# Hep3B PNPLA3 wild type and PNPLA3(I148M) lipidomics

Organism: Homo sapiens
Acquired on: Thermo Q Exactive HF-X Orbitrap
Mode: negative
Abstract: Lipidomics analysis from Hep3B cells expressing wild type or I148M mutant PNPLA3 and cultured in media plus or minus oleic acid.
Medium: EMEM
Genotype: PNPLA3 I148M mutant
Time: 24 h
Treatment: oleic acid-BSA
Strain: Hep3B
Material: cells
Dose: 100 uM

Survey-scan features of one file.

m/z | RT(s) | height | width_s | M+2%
748.4720 | 794 | 7.8e4 | 7 | -
941.4883 | 794 | 7.4e4 | 7 | -
823.6595 | 794 | 7.0e4 | 16 | -
1570.1050 | 794 | 6.7e4 | 8 | -
1028.5373 | 794 | 6.6e4 | 21 | -
283.1915 | 794 | 3.6e4 | 22 | -
878.5141 | 795 | 3.3e5 | 18 | -
1533.0904 | 795 | 9.2e4 | 9 | -
774.5317 | 795 | 8.7e4 | 11 | -
736.6790 | 795 | 7.6e4 | 7 | -
853.5790 | 795 | 7.0e4 | 15 | -
863.5653 | 795 | 6.7e4 | 4 | -
944.5726 | 795 | 6.5e4 | 18 | -
742.6366 | 795 | 6.1e4 | 13 | -
757.6467 | 795 | 6.0e4 | 21 | -
610.5414 | 795 | 5.5e4 | 9 | -
1379.8418 | 796 | 2.5e5 | 7 | 32
742.6200 | 796 | 1.8e5 | 11 | -
900.5852 | 796 | 1.7e5 | 28 | -
742.4776 | 796 | 1.2e5 | 4 | -
742.6011 | 796 | 1.2e5 | 8 | -
1503.1199 | 796 | 9.5e4 | 10 | -
742.1760 | 796 | 8.2e4 | 8 | -
888.5418 | 796 | 5.9e4 | 21 | -
894.4892 | 796 | 5.6e4 | 6 | -
313.2385 | 796 | 5.6e4 | 36 | -
742.4620 | 796 | 1.6e5 | 9 | -
853.6446 | 796 | 1.6e5 | 15 | -
735.5827 | 796 | 1.4e5 | 72 | -
940.4852 | 796 | 1.3e5 | 14 | -
1486.0834 | 796 | 1.2e5 | 5 | -
746.5544 | 796 | 9.5e4 | 12 | -
202.9285 | 796 | 5.0e4 | 13 | -
742.9099 | 797 | 8.2e4 | 9 | -
1030.8763 | 797 | 6.5e4 | 10 | -
1008.5390 | 797 | 5.1e4 | 15 | -
781.5586 | 798 | 3.1e5 | 8 | -
966.5663 | 798 | 2.0e5 | 26 | -
1192.7574 | 798 | 1.8e5 | 8 | 25
839.5628 | 798 | 9.6e4 | 20 | -
1480.8884 | 798 | 7.4e4 | 7 | -
868.6082 | 798 | 6.4e4 | 23 | -
1592.1755 | 798 | 4.4e4 | 6 | -
329.2335 | 798 | 3.7e4 | 13 | -
801.5699 | 799 | 1.3e5 | 11 | -
946.5013 | 799 | 1.1e5 | 15 | -
1034.5528 | 799 | 1.0e5 | 21 | -
812.5848 | 799 | 6.3e4 | 20 | -
724.5305 | 799 | 5.2e4 | 5 | -
359.0710 | 799 | 3.9e4 | 20 | -
848.5874 | 799 | 3.8e4 | 9 | -
915.6001 | 800 | 1.7e5 | 7 | -
840.5761 | 800 | 1.6e5 | 14 | -
748.5701 | 800 | 4.8e4 | 35 | -
426.4037 | 800 | 4.1e4 | 13 | -
924.5119 | 800 | 4.0e4 | 15 | -
800.5585 | 801 | 7.8e4 | 10 | -
901.5875 | 801 | 6.2e4 | 15 | -
941.5550 | 801 | 4.8e4 | 16 | -
957.5701 | 802 | 1.7e5 | 6 | -
862.5976 | 802 | 1.6e5 | 15 | -
686.5742 | 802 | 7.9e4 | 5 | -
804.6458 | 802 | 3.9e4 | 11 | -
803.6268 | 803 | 1.5e5 | 13 | -
829.5875 | 803 | 1.0e5 | 20 | -
622.5417 | 803 | 5.3e4 | 6 | -
873.6704 | 803 | 5.1e4 | 15 | -
1102.5403 | 803 | 4.5e4 | 16 | -
777.6370 | 804 | 1.8e5 | 14 | -
241.9961 | 804 | 9.4e4 | 64 | -
842.5903 | 804 | 8.8e4 | 17 | -
811.5794 | 804 | 8.9e4 | 24 | -
822.5274 | 804 | 5.4e4 | 9 | -
657.4752 | 804 | 4.5e4 | 17 | -
842.5326 | 805 | 1.5e5 | 7 | 19
863.6016 | 805 | 1.1e5 | 10 | -
1104.7424 | 805 | 4.5e4 | 5 | -
910.5190 | 805 | 3.8e4 | 6 | -
271.0160 | 806 | 8.3e4 | 14 | -
1218.7343 | 806 | 6.0e4 | 7 | -
874.6744 | 806 | 5.0e4 | 5 | -
528.4699 | 806 | 4.8e4 | 8 | -
212.9105 | 806 | 4.6e4 | 24 | -
839.6101 | 806 | 4.3e4 | 13 | -
230.9859 | 806 | 3.6e4 | 13 | -
658.4782 | 806 | 3.6e4 | 7 | -
226.9782 | 807 | 2.0e5 | 19 | -
430.0692 | 807 | 3.6e4 | 12 | -
1353.8251 | 808 | 3.0e5 | 7 | 34
782.5621 | 808 | 9.5e4 | 9 | -
206.9723 | 809 | 9.0e4 | 76 | -
1421.8118 | 809 | 4.3e4 | 5 | -
723.4872 | 809 | 4.1e4 | 8 | -
1030.7046 | 811 | 8.6e4 | 6 | -
242.9947 | 811 | 4.3e4 | 17 | -
704.5234 | 812 | 1.6e5 | 7 | -
297.1530 | 812 | 6.4e4 | 55 | -
655.4971 | 812 | 4.7e4 | 7 | -
904.6215 | 812 | 4.3e4 | 10 | -
860.5608 | 813 | 8.6e4 | 5 | -
